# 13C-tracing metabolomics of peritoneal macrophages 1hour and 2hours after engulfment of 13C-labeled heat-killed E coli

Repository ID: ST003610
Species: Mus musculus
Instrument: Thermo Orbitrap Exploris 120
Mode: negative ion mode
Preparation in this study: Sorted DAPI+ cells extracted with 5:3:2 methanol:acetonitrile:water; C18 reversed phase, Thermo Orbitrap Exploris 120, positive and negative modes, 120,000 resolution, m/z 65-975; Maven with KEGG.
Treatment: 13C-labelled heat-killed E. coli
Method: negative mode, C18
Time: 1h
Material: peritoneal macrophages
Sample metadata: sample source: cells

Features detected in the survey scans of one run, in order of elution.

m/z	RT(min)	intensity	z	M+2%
144.041	3.01	8.3e4	-	-
374.132	3.01	8.0e4	-	-
127.341	3.01	2.1e5	-	-
741.527	3.01	9.7e4	-	-
369.268	3.02	5.3e5	-	-
547.422	3.02	1.0e5	-	-
731.436	3.03	4.1e5	-	-
367.246	3.03	2.7e5	-	-
739.534	3.03	2.2e5	-	-
365.289	3.03	1.4e5	-	-
705.571	3.03	1.3e5	-	-
383.257	3.03	1.2e5	-	-
525.357	3.03	1.2e5	-	-
173.046	3.03	9.9e4	-	-
365.237	3.03	8.3e4	-	-
91.816	3.03	1.2e5	-	-
761.535	3.03	9.4e4	-	-
725.522	3.03	8.1e4	-	-
377.237	3.04	3.7e5	-	-
471.274	3.04	1.1e5	-	-
345.175	3.04	9.2e4	-	-
604.353	3.04	8.0e4	-	-
103.040	3.04	7.8e4	-	-
146.035	3.04	7.8e4	-	-
362.283	3.04	3.3e5	-	-
755.642	3.04	1.9e5	-	-
364.281	3.04	1.3e5	-	-
411.288	3.04	1.2e5	-	-
407.060	3.04	1.1e5	-	-
284.268	3.04	8.2e4	-	-
651.516	3.04	7.9e4	-	-
375.070	3.04	7.4e4	-	-
121.016	3.05	1.3e5	-	-
547.235	3.05	1.0e5	-	-
657.458	3.05	1.0e5	-	-
587.454	3.05	9.4e4	-	-
816.532	3.05	8.8e4	-	-
126.905	3.05	8.8e4	-	-
445.256	3.05	8.0e4	-	-
896.587	3.05	2.6e5	1	37
591.343	3.05	1.4e5	-	-
763.511	3.05	1.4e5	-	-
941.612	3.05	9.9e4	-	-
159.066	3.05	9.2e4	-	-
737.496	3.05	9.0e4	-	-
92.928	3.05	4.0e5	-	-
509.342	3.05	2.4e5	-	-
127.341	3.05	1.8e5	-	-
725.492	3.05	9.9e4	-	-
565.245	3.05	7.5e4	-	-
623.215	3.05	7.3e4	-	-
123.902	3.06	2.3e5	-	-
309.174	3.06	1.1e5	-	-
377.086	3.06	1.1e5	-	-
582.404	3.06	9.2e4	-	-
147.019	3.06	8.2e4	-	-
837.547	3.06	7.9e4	-	-
464.315	3.07	4.3e5	-	-
711.479	3.07	1.1e5	2	-
169.834	3.07	1.1e5	-	-
846.578	3.07	1.0e5	-	-
91.816	3.07	1.0e5	-	-
861.550	3.07	9.9e4	-	-
588.359	3.07	7.9e4	-	-
773.633	3.07	7.5e4	-	-
83.025	3.07	3.8e5	-	-
474.388	3.07	9.8e4	-	-
89.024	3.07	9.6e4	-	-
446.171	3.07	8.6e4	-	-
277.058	3.07	8.4e4	-	-
311.981	3.07	7.7e4	-	-
423.145	3.08	1.3e5	-	-
281.129	3.08	1.0e5	-	-
669.299	3.08	9.5e4	-	-
112.015	3.08	8.4e4	-	-
433.333	3.08	8.0e4	-	-
761.516	3.08	7.7e4	-	-
125.900	3.08	1.1e5	-	-
761.581	3.09	1.0e5	-	-
307.264	3.09	6.1e5	1	-
134.897	3.09	3.3e5	-	-
389.322	3.09	1.8e5	-	-
637.560	3.09	1.1e5	-	-
727.548	3.09	9.4e4	-	-
343.241	3.10	2.2e5	-	-
389.326	3.10	1.5e5	-	-
465.318	3.10	1.1e5	-	-
306.201	3.10	8.9e4	-	-
687.478	3.10	8.2e4	-	-
665.317	3.10	1.3e5	-	-
712.988	3.10	1.0e5	-	-
396.296	3.10	9.6e4	-	-
529.297	3.10	8.3e4	-	-
177.913	3.11	3.9e5	-	-
343.177	3.11	1.9e5	-	-
202.970	3.11	1.5e5	-	-
513.303	3.11	1.1e5	-	-
337.019	3.11	8.9e4	-	-
698.973	3.11	8.0e4	-	-
753.590	3.11	7.5e4	-	-
